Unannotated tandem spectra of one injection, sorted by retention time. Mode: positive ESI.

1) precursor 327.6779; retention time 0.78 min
**+++ [50-100%]** 225.1105
**++ [10-50%]** 188.1250; 244.0842; 327.6740
**+ [0-10%]** 111.0128; 115.9591; 142.0156; 152.0725; 160.0798; 174.0738; 187.0213; 189.1576; 206.1395; 213.0809; 214.0733; 216.1068; 226.1110; 227.8626; 228.1274; 232.0922; 237.0964; 246.1284; 256.1052; 262.0991; 263.0997; 267.0973; 291.0929; 311.1233

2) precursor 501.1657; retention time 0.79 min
**+++ [50-100%]** 296.0346; 465.1878
**++ [10-50%]** 185.9830; 188.1274; 212.0343; 228.1196; 242.0457; 260.0596; 296.1058; 298.0342; 335.1204; 464.1880; 466.1856
**+ [0-10%]** 162.9577; 190.1327; 199.0034; 202.0440; 205.0611; 231.0456; 232.0541; 262.0522; 278.0665; 279.0697; 283.0819; 295.0331; 297.0384; 301.0823; 467.1916

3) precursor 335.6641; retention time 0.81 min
**+++ [50-100%]** 206.1381
**++ [10-50%]** 172.0030; 188.1257; 207.1392; 230.0460; 242.0448; 260.0577
**+ [0-10%]** 76.0733; 90.9452; 130.1539; 154.0056; 182.0212; 184.0044; 189.1306; 202.0133; 203.9998; 205.0632; 206.0587; 212.0340; 214.0721; 231.0551; 243.0479; 248.0571; 250.0399; 258.0425; 278.0634; 279.0640; 301.0865

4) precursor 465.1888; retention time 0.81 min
**+++ [50-100%]** 335.1223; 465.1851
**++ [10-50%]** 186.9925; 188.1289; 202.0479; 204.0487; 206.1394; 212.0318; 230.0468; 242.0462; 259.0496; 260.0556; 261.0641; 277.0569; 278.0648; 286.1009; 316.1070; 334.1146; 336.1245; 390.1174; 416.1603; 446.1787
**+ [0-10%]** 159.9855; 201.0016; 225.0406; 243.0521; 253.0674; 392.1235

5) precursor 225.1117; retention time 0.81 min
**+++ [50-100%]** 188.1280; 225.1124
**++ [10-50%]** 139.0134; 141.9352; 142.0174; 159.9687; 169.0239; 170.1136; 182.9656; 184.9202; 187.9631; 189.1222; 200.9701; 207.1384; 214.0738
**+ [0-10%]** 121.0842

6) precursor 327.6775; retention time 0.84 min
**+++ [50-100%]** 225.1115
**++ [10-50%]** 160.0800; 188.1267; 189.1354; 226.1133; 244.0860; 327.6769
**+ [0-10%]** 142.0183; 169.0148; 170.1160; 174.0821; 175.9830; 186.0750; 187.0277; 194.0915; 206.1351; 214.0694; 215.0810; 216.1050; 221.8208; 224.9730; 228.1246; 232.0858; 245.0880; 255.1004; 262.0985; 264.1217; 280.1071

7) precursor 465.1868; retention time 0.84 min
**+++ [50-100%]** 260.0578; 465.1912
**++ [10-50%]** 153.9942; 186.9992; 188.1342; 212.0352; 230.0461; 242.0472; 242.1646; 259.0482; 259.0800; 261.1481; 278.0710; 286.0984; 334.1171; 335.1245; 336.1280; 391.1160; 428.1660; 446.1676; 447.1545
**+ [0-10%]** 203.0652; 229.0339; 240.0373; 283.0786; 316.1034; 389.0432; 429.1557

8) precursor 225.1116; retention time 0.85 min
**+++ [50-100%]** 225.1096
**++ [10-50%]** 142.0160; 174.0802; 188.1285; 189.1268; 193.0921; 195.0934; 196.0620; 206.1386; 214.0719; 216.1078
**+ [0-10%]** 95.0491; 187.0247

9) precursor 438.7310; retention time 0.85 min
**+++ [50-100%]** 206.1381
**++ [10-50%]** 188.1288; 242.0455; 260.0554; 335.1288
**+ [0-10%]** 102.0543; 170.1205; 205.0625; 207.1425; 208.1499; 212.0338; 213.0381; 228.1223; 229.1211; 230.0453; 230.1261; 232.0634; 233.0993; 234.0967; 240.0269; 243.0477; 261.0585; 278.0648; 301.0822; 317.1130; 336.1306; 390.1186; 429.1722

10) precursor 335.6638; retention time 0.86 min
**+++ [50-100%]** 206.1373
**++ [10-50%]** 188.1273; 207.1409; 230.0432; 242.0459; 260.0575
**+ [0-10%]** 102.0546; 112.0900; 117.9554; 124.0767; 139.9798; 142.0847; 157.9896; 170.0101; 172.0046; 183.0240; 184.0103; 185.0033; 200.0435; 206.2482; 212.0360; 214.0609; 220.0579; 228.1257; 248.0830; 278.0582; 281.0510; 301.0809

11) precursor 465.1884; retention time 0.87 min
**+++ [50-100%]** 260.0574; 465.1854
**++ [10-50%]** 171.0213; 205.0631; 206.1375; 212.0379; 230.0496; 242.0481; 259.0481; 261.0610; 278.0644; 301.0827; 334.1177; 335.1248; 336.1267
**+ [0-10%]** 185.9755; 186.9890; 188.1252; 211.0289; 229.0432; 232.0331; 240.0278; 243.0523; 243.1285; 286.0911; 344.1043; 446.1681; 463.2315

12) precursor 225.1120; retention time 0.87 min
**+++ [50-100%]** 225.1093
**++ [10-50%]** 114.0209; 141.9571; 144.0132; 156.0387; 169.0174; 177.9591; 188.1280; 196.0488; 206.1447; 214.0717; 215.0737
**+ [0-10%]** 184.9799; 187.1488

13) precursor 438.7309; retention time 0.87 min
**+++ [50-100%]** 206.1377
**++ [10-50%]** 207.1410; 260.0552; 335.1271
**+ [0-10%]** 158.1313; 170.1165; 188.1273; 205.0668; 208.1481; 212.0376; 228.0485; 228.1168; 230.0465; 233.0966; 240.0462; 242.0447; 253.0637; 258.0649; 259.0624; 261.0620; 262.0558; 278.0676; 301.0911; 302.0812; 336.1275; 337.1429; 390.1239; 436.2333

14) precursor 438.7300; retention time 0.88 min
**+++ [50-100%]** 206.1371
**++ [10-50%]** 260.0553; 335.1284
**+ [0-10%]** 170.1176; 182.0236; 183.0327; 188.1273; 203.9957; 207.1412; 208.1426; 210.0206; 212.0347; 230.0458; 230.1243; 231.0446; 231.1293; 233.0940; 240.0270; 242.0475; 258.0423; 261.0561; 262.0634; 278.0653; 283.0796; 317.1187; 333.1235; 336.1268; 390.1215

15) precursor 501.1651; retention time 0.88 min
**+++ [50-100%]** 296.0328; 465.1863
**++ [10-50%]** 188.1275; 242.0452; 260.0565; 278.0238; 295.0398; 297.0363; 298.0311; 466.1880
**+ [0-10%]** 185.9824; 188.0456; 189.1217; 205.0578; 212.0376; 213.0371; 228.1206; 230.0439; 243.0560; 261.0504; 278.0627; 335.0701; 335.1245; 337.0587; 339.0572; 447.1784; 465.2774; 501.1702

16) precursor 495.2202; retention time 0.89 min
**+++ [50-100%]** 244.0823; 449.2134
**++ [10-50%]** 214.0768; 262.0936; 285.1101; 289.1799; 290.0940; 374.1488; 495.2143
**+ [0-10%]** 187.0276; 188.0235; 215.0842; 217.0857; 291.0547; 291.0908; 300.0700; 320.1526; 331.1117; 344.1418; 347.1565; 375.1355; 431.2042; 432.2175; 450.2201; 450.3346; 451.1913; 451.2240; 452.2108

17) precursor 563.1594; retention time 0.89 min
**+++ [50-100%]** 358.0277; 465.1886
**++ [10-50%]** 147.0790; 185.9831; 212.0326; 214.0920; 227.9698; 228.1219; 230.0448; 230.1214; 240.0314; 242.0478; 260.0620; 262.1040; 266.0652; 275.1075; 278.0659; 288.1302; 316.0980; 335.1212; 336.1179; 356.0096; 359.0306; 389.1018; 399.0573; 447.1637; 460.7491; 464.1826

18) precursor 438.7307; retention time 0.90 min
**+++ [50-100%]** 206.1383
**++ [10-50%]** 207.1417; 260.0554
**+ [0-10%]** 170.1181; 172.0028; 188.1267; 189.1314; 202.0528; 205.0638; 212.0358; 213.0387; 228.1178; 230.0441; 230.1280; 231.1302; 233.0972; 242.0483; 253.0660; 261.0626; 278.0599; 279.0704; 301.0805; 335.1252; 336.1266; 390.1156; 391.1166

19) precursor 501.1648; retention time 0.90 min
**+++ [50-100%]** 296.0340; 465.1895
**++ [10-50%]** 188.1253; 212.0356; 242.0470; 260.0600; 297.0367; 298.0312; 335.1262; 466.1919
**+ [0-10%]** 163.9736; 228.1139; 230.0479; 258.0628; 261.0785; 278.0254; 278.0646; 295.0378; 296.1108; 317.1124; 337.0583; 390.1178; 429.1572; 435.2236; 447.1797; 453.2008; 463.1964; 465.1332

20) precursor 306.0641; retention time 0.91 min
**+++ [50-100%]** 260.0596; 306.0633
**++ [10-50%]** 129.0644; 155.9695; 160.0285; 171.0231; 172.0053; 175.0689; 184.0010; 201.9757; 202.0534; 203.9946; 206.1393; 212.0319; 213.0360; 224.0607; 230.0440; 242.0454; 243.0884; 253.0623; 258.0391; 261.0518; 277.0596; 278.0607; 301.0809; 301.1345
**+ [0-10%]** 248.9828; 280.0654

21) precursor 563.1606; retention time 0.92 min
**+++ [50-100%]** 206.1380; 258.0670; 260.0548; 278.0667; 358.0280; 464.1793; 465.1909; 563.1581
**++ [10-50%]** 228.1131; 240.0517; 242.0423; 260.0289; 261.0687; 301.0812; 317.1473; 335.1322; 357.1709; 358.0722; 358.6990; 359.0285; 361.1745; 377.1022; 399.0689; 400.1099; 466.2138; 489.1456; 518.1065; 526.1344

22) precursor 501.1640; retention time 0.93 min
**+++ [50-100%]** 465.1898
**++ [10-50%]** 188.1274; 260.0552; 296.0347; 335.1235; 466.1898
**+ [0-10%]** 167.9676; 205.0576; 212.0350; 228.1217; 230.0463; 242.0467; 261.0599; 278.0100; 283.0800; 294.0402; 297.0373; 298.0336; 336.1234; 337.0660; 337.1201; 390.1225; 392.1155; 463.1967; 463.2446; 464.1927; 467.1903; 501.1636

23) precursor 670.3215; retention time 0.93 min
**+++ [50-100%]** 260.0579; 465.1890
**++ [10-50%]** 205.0613; 242.0461; 261.0549; 335.1234; 463.1954; 464.1977; 466.1891; 467.1843
**+ [0-10%]** 184.0220; 212.0379; 227.9835; 229.0155; 230.0492; 242.0893; 258.0571; 312.0885; 317.1167; 333.1307; 336.1224; 337.1307; 342.0881; 355.0951; 390.1169; 447.1806; 556.1080; 622.0268

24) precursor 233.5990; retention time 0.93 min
**+++ [50-100%]** 188.1272; 206.1403
**++ [10-50%]** 102.0542; 104.0570; 132.0918; 170.0112; 187.9976; 189.1315; 212.0291; 214.0378; 216.0019; 230.0469; 231.0442
**+ [0-10%]** 172.0010; 185.9925

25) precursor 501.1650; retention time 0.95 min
**+++ [50-100%]** 465.1884
**++ [10-50%]** 188.1277; 212.0338; 260.0562; 296.0328; 298.0283; 335.1228; 466.1937; 467.1876; 501.1642
**+ [0-10%]** 173.0058; 189.1346; 226.0477; 228.1143; 230.0448; 242.0465; 278.0161; 278.0679; 295.0454; 295.9914; 296.1056; 297.0369; 319.0400; 337.0529; 390.1122; 463.2003; 464.1954; 466.1491

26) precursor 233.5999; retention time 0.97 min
**+++ [50-100%]** 188.1296; 206.1354
**++ [10-50%]** 124.9500; 153.9897; 170.1196; 171.0095; 172.0074; 175.9998; 183.0013; 185.9853; 207.1421; 212.0314; 228.0595; 229.0535; 230.0459; 232.0616; 232.0856
**+ [0-10%]** 188.1911; 214.1235; 223.0524

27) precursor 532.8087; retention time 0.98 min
**+++ [50-100%]** 225.1117; 327.6776
**++ [10-50%]** 244.0828; 328.1775
**+ [0-10%]** 158.1199; 188.1285; 206.1369; 214.0742; 215.0557; 224.9649; 226.1099; 228.1320; 241.0659; 259.0774; 262.0666; 262.0955; 326.0743; 328.6849; 329.6763; 374.1393; 435.2239; 436.2283; 491.1117

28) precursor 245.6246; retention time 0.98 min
**+++ [50-100%]** 225.1115
**++ [10-50%]** 140.1152; 158.9621; 161.0355; 188.1293
**+ [0-10%]** 202.7576; 244.0920

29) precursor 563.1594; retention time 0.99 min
**+++ [50-100%]** 260.0568; 278.0658; 358.0253
**++ [10-50%]** 171.9993; 183.9954; 188.1277; 202.0527; 204.0509; 205.0556; 212.0346; 213.0520; 216.0310; 230.0245; 236.9599; 242.0480; 253.0624; 258.0630; 260.0945; 261.0639; 262.0958; 290.0038; 301.0745; 335.1216; 355.9986; 375.1069; 464.1922; 465.1847; 563.1633

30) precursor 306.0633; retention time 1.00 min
**+++ [50-100%]** 212.0356; 306.0657
**++ [10-50%]** 129.0646; 148.0065; 157.9694; 171.0093; 172.0078; 179.9736; 194.0205; 195.0275; 202.0533; 207.1427; 215.0784; 225.0412; 229.0371; 230.0484; 242.0521; 254.0710; 259.0488; 259.2361; 260.0689; 260.2423; 261.0547; 277.0556; 278.0644; 286.0210; 301.0828; 302.0879

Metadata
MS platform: maXis
Preparation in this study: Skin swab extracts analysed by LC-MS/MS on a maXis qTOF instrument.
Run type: pooled QC
Dataset: skin swabs
